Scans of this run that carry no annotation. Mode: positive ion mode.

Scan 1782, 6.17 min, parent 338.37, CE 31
above 50% of base peak: 303.33, 321.27 | 5-20%: 135.14, 149.11, 163.23, 198.18, 212.25, 226.26, 240.32, 254.18, 268.27, 282.32, 322.24 | below 5%: 109.16, 170.19, 177.23, 191.14, 304.42

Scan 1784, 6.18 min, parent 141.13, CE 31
above 50% of base peak: 84.14, 109.05 | 20-50%: 127.01 | 5-20%: 85.12, 97.07, 141.09 | below 5%: 58.12, 123.16

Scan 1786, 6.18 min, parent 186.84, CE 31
above 50% of base peak: 129.10, 155.11, 168.28, 169.07 | 20-50%: 111.17, 143.01, 154.03, 159.04, 170.15 | 5-20%: 110.20, 123.07, 126.21, 127.18, 140.16, 141.16, 144.05, 151.18, 158.07

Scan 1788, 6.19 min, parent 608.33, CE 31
above 50% of base peak: 590.33, 591.25 | 5-20%: 559.46, 573.62, 589.17 | below 5%: 558.42, 575.40

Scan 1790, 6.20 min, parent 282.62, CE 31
above 50% of base peak: 153.13, 265.05 | 20-50%: 236.94, 249.98, 251.07, 264.01 | 5-20%: 176.75, 211.18, 219.02, 223.07, 225.19, 227.04, 236.05, 237.86, 239.05, 247.27, 254.05, 255.19

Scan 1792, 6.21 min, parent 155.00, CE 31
above 50% of base peak: 123.09 | 5-20%: 127.00 | below 5%: 141.00

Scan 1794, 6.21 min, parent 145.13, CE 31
above 50% of base peak: 85.11 | 20-50%: 127.03 | 5-20%: 86.11, 103.17 | below 5%: 100.96

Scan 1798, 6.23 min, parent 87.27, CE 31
above 50% of base peak: 55.11, 69.16 | 5-20%: 57.13 | below 5%: 56.25, 87.19

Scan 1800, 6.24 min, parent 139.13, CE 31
above 50% of base peak: 107.08, 121.05 | 5-20%: 125.08, 138.98

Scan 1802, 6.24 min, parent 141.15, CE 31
above 50% of base peak: 109.01 | 20-50%: 84.15, 127.01 | 5-20%: 85.12, 97.07 | below 5%: 122.08, 123.17, 141.19

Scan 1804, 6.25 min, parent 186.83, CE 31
above 50% of base peak: 155.11, 168.24, 169.06 | 20-50%: 129.10 | 5-20%: 111.16, 123.18, 126.08, 127.18, 140.12, 141.09, 143.10, 146.07, 151.15, 153.95, 159.08, 170.10, 187.10 | below 5%: 158.15

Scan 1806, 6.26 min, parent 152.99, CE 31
above 50% of base peak: 121.07 | 5-20%: 135.17, 138.97

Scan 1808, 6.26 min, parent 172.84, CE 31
above 50% of base peak: 141.06 | 5-20%: 140.10

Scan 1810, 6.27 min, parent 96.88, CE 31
above 50% of base peak: 69.16 | 20-50%: 55.19, 79.15 | 5-20%: 68.15, 97.10

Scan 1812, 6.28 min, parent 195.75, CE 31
above 50% of base peak: 163.99

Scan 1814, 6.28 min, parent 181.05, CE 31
above 50% of base peak: 134.16, 149.01 | 20-50%: 133.14 | 5-20%: 135.19, 148.09, 152.11, 162.06, 163.07

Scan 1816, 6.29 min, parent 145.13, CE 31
above 50% of base peak: 127.05 | 20-50%: 85.13, 99.11 | below 5%: 86.10

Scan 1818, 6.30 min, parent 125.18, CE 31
above 50% of base peak: 107.17 | 5-20%: 93.14, 124.98

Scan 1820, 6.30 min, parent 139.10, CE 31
above 50% of base peak: 107.06, 121.08 | 5-20%: 125.04, 139.08

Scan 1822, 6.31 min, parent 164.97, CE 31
above 50% of base peak: 131.96, 133.00, 133.96 | 20-50%: 117.98 | below 5%: 134.95, 149.89

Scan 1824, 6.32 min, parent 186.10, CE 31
above 50% of base peak: 110.09, 153.96, 167.06 | 20-50%: 168.11, 169.02 | 5-20%: 111.16, 126.19, 139.07, 140.11, 153.07, 155.05, 157.14, 158.12, 170.04 | below 5%: 141.01, 143.04, 149.18, 159.12

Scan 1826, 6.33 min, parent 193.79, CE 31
above 50% of base peak: 162.06 | 20-50%: 147.01, 149.00, 161.16, 165.04, 175.07, 176.09 | 5-20%: 121.04, 134.24, 135.17, 148.19, 150.15, 151.08, 152.07, 163.00, 166.04, 177.02, 178.97

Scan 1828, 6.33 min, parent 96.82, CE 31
above 50% of base peak: 55.23, 69.09 | 20-50%: 79.13 | 5-20%: 67.28, 68.08, 69.87, 81.19 | below 5%: 77.99, 82.17

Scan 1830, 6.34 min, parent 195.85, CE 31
above 50% of base peak: 163.97

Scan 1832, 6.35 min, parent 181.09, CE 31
above 50% of base peak: 134.14, 149.01 | 20-50%: 133.16 | 5-20%: 135.13, 152.08, 162.08, 163.06 | below 5%: 105.01, 132.33

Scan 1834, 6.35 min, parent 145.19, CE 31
above 50% of base peak: 85.11, 127.03 | 20-50%: 99.06 | below 5%: 86.13

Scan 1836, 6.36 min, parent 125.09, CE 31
above 50% of base peak: 107.05 | 5-20%: 93.06, 125.00

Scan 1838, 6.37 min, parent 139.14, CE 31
above 50% of base peak: 107.13, 121.07 | 5-20%: 125.00, 139.06

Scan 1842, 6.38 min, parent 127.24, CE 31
above 50% of base peak: 109.10 | 5-20%: 71.14, 82.17, 85.14, 95.02, 99.11, 100.19, 110.15, 127.12 | below 5%: 84.09

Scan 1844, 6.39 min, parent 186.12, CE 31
above 50% of base peak: 110.08, 167.08 | 20-50%: 153.96, 168.03, 169.02, 170.01 | 5-20%: 111.16, 126.18, 139.15, 140.16, 141.04, 143.00, 149.09, 153.25, 155.00, 157.10, 158.15, 159.04

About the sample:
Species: Rattus norvegicus
Mass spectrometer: Thermo Q Exactive Orbitrap
Method: positive mode, reversed phase C18-PFP
Material: brain tissue
Run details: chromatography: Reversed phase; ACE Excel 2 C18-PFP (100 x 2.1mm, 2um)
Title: Cocaine administration and withdrawal
Repository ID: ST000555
